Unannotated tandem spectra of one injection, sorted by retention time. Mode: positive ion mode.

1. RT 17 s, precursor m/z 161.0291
85.0140 1.00
133.0339 0.83
115.0245 0.77
103.0236 0.71
97.0134 0.43
121.0342 0.29
131.0190 0.25
87.0111 0.25
84.0448 0.24
68.9827 0.24

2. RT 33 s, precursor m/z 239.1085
136.0752 1.00
179.0557 0.73
123.0430 0.40
165.0532 0.30
224.0890 0.21
147.0427 0.20
123.0806 0.17
119.0481 0.15
175.1195 0.09
86.0955 0.09

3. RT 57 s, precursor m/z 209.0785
162.0546 1.00
144.0439 0.66
148.0363 0.11
145.0464 0.11
163.0575 0.10
134.0602 0.06
116.0501 0.06
146.0573 0.06
128.0485 0.05
103.0561 0.04

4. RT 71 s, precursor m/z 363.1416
304.0922 1.00
278.1088 0.33
260.1024 0.31
305.0944 0.14
206.1024 0.13
86.0343 0.11
110.0711 0.11
233.0927 0.09
69.0084 0.08
132.0440 0.07

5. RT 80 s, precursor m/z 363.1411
304.0921 1.00
260.1028 0.54
278.1130 0.42
305.0954 0.17
86.0346 0.11
176.0717 0.09
167.1075 0.08
261.1070 0.07
150.0537 0.06
232.1108 0.06

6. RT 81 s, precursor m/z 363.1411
304.0939 1.00
260.1031 0.54
278.1118 0.47
86.0355 0.17
232.1079 0.13
305.0987 0.13
113.0694 0.10
150.0552 0.09
219.0768 0.09
276.0965 0.08

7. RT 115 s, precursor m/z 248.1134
248.1140 1.00
215.0798 0.74
230.1030 0.55
217.0958 0.50
202.0722 0.43
214.0727 0.21
156.0814 0.20
109.0637 0.12
231.1072 0.11
218.1007 0.11

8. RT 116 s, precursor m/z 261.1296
170.0598 1.00
188.0695 0.26
142.0648 0.23
261.1291 0.13
171.0641 0.12
146.0594 0.11
115.0544 0.08
145.0754 0.07
129.1001 0.06
150.0605 0.05

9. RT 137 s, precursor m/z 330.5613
162.0546 1.00
246.0067 0.26
264.0176 0.25
282.0291 0.22
208.0597 0.16
202.0175 0.14
163.0575 0.09
220.0279 0.08
200.0018 0.08
144.0431 0.07

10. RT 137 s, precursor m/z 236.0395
162.0551 1.00
163.0594 0.18
164.0707 0.17
144.0463 0.16
220.0303 0.16
202.0180 0.13
200.0014 0.11
174.0231 0.11
134.0610 0.10
184.0070 0.10

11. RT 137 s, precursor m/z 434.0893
230.0423 1.00
162.0550 0.37
208.0606 0.24
264.0186 0.13
282.0283 0.13
246.0070 0.12
231.0458 0.08
163.0586 0.03

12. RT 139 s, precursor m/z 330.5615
162.0551 1.00
264.0179 0.24
282.0278 0.22
246.0078 0.22
208.0602 0.15
202.0171 0.14
163.0586 0.10
220.0291 0.09
238.0382 0.09
268.1912 0.08

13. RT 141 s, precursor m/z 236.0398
162.0549 1.00
202.0175 0.23
163.0601 0.20
144.0449 0.18
164.0649 0.13
174.0217 0.12
134.0610 0.11
218.0122 0.11
200.0025 0.11
220.0291 0.10

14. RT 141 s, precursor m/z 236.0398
162.0556 1.00
202.0202 0.15
144.0438 0.13
134.0601 0.11
190.0493 0.11
192.0336 0.09
116.0477 0.08
164.0707 0.07
107.0509 0.07
146.0601 0.05

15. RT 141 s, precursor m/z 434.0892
230.0429 1.00
162.0551 0.38
264.0191 0.12
208.0603 0.12
282.0292 0.11
246.0083 0.10
231.0462 0.09
190.0506 0.05
163.0598 0.04

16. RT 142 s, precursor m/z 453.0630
264.0187 1.00
282.0298 0.85
246.0073 0.62
162.0551 0.48
202.0208 0.21
208.0612 0.20
265.0189 0.15
220.0300 0.14
453.0607 0.14
238.0393 0.13

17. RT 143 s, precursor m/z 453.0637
282.0305 1.00
264.0192 0.88
246.0091 0.64
162.0549 0.56
202.0191 0.23
453.0607 0.19
208.0625 0.14
220.0297 0.14
300.0429 0.11
84.0830 0.11

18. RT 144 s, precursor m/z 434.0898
230.0433 1.00
162.0554 0.30
282.0316 0.12
264.0198 0.11
246.0086 0.08
208.0612 0.08
231.0471 0.07
190.0510 0.04

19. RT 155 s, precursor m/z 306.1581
206.1193 1.00
107.0497 0.91
292.1562 0.61
126.0929 0.20
116.0707 0.20
98.0601 0.18
137.1079 0.12
221.1664 0.11
86.0987 0.11
207.1261 0.10

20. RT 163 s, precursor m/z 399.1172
110.0724 1.00
156.0780 0.72
84.0821 0.19
244.0445 0.19
116.0716 0.18
86.0986 0.15
120.0828 0.15
186.1119 0.12
216.0481 0.10
255.1412 0.09

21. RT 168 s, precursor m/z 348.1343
330.1237 1.00
132.0456 0.45
348.1342 0.33
244.1104 0.30
331.1272 0.18
187.1092 0.15
248.1425 0.10
142.0883 0.08
133.0520 0.07
146.0621 0.07

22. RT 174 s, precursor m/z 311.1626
136.0408 1.00
84.0817 0.19
268.1331 0.14
151.0494 0.13
110.0711 0.12
162.0558 0.11
120.0456 0.09
176.0578 0.08
267.1407 0.08
86.0971 0.07

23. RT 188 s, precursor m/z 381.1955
271.1724 1.00
317.1761 0.72
289.1830 0.63
243.1769 0.47
299.1672 0.46
120.0822 0.42
109.1034 0.40
110.0719 0.33
225.1675 0.31
245.1909 0.30

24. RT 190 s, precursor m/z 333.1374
149.0606 1.00
173.1302 0.77
123.0462 0.70
145.0663 0.58
86.0989 0.43
120.0817 0.43
84.0812 0.43
179.0710 0.37
161.0620 0.36
132.0811 0.36

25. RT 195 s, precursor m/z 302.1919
143.1186 1.00
86.0975 0.90
238.1836 0.14
253.1702 0.14
256.1943 0.13
120.0832 0.13
132.1037 0.11
70.0659 0.09
129.1055 0.09
263.1423 0.09

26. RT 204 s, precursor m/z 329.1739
152.0720 1.00
149.0611 0.66
170.0827 0.44
123.0451 0.25
161.0610 0.25
124.0765 0.07
165.0575 0.06
121.0658 0.06
153.0738 0.06
295.0999 0.06

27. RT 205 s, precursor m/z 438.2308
357.1846 1.00
305.1898 0.90
132.0670 0.48
146.0983 0.45
86.0974 0.45
120.0812 0.42
198.0931 0.37
147.0448 0.35
246.1142 0.26
166.0866 0.26

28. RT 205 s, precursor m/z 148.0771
106.0661 1.00
130.0662 0.59
148.0771 0.51
103.0553 0.45
94.0664 0.12
120.0824 0.11
131.0695 0.06
104.0549 0.06
107.0696 0.05
118.0663 0.05

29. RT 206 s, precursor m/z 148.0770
106.0662 1.00
130.0662 0.63
148.0768 0.46
103.0553 0.40
94.0664 0.16
120.0823 0.14
77.0400 0.07
131.0695 0.07
118.0664 0.06
104.0529 0.06

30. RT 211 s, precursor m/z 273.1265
162.0567 1.00
84.0818 0.26
273.1259 0.18
163.0605 0.12
144.0446 0.06
123.0831 0.06
109.0677 0.06
159.1160 0.05
105.0711 0.04
175.1140 0.04

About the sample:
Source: Mus musculus
Instrument: maXis
Study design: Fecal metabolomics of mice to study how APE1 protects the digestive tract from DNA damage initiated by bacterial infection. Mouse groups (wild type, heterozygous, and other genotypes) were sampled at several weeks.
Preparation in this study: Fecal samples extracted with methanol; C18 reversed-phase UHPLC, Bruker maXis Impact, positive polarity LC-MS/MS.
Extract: methanol
Method: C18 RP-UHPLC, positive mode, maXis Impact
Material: feces
Dataset: SEED Mouse Fecal
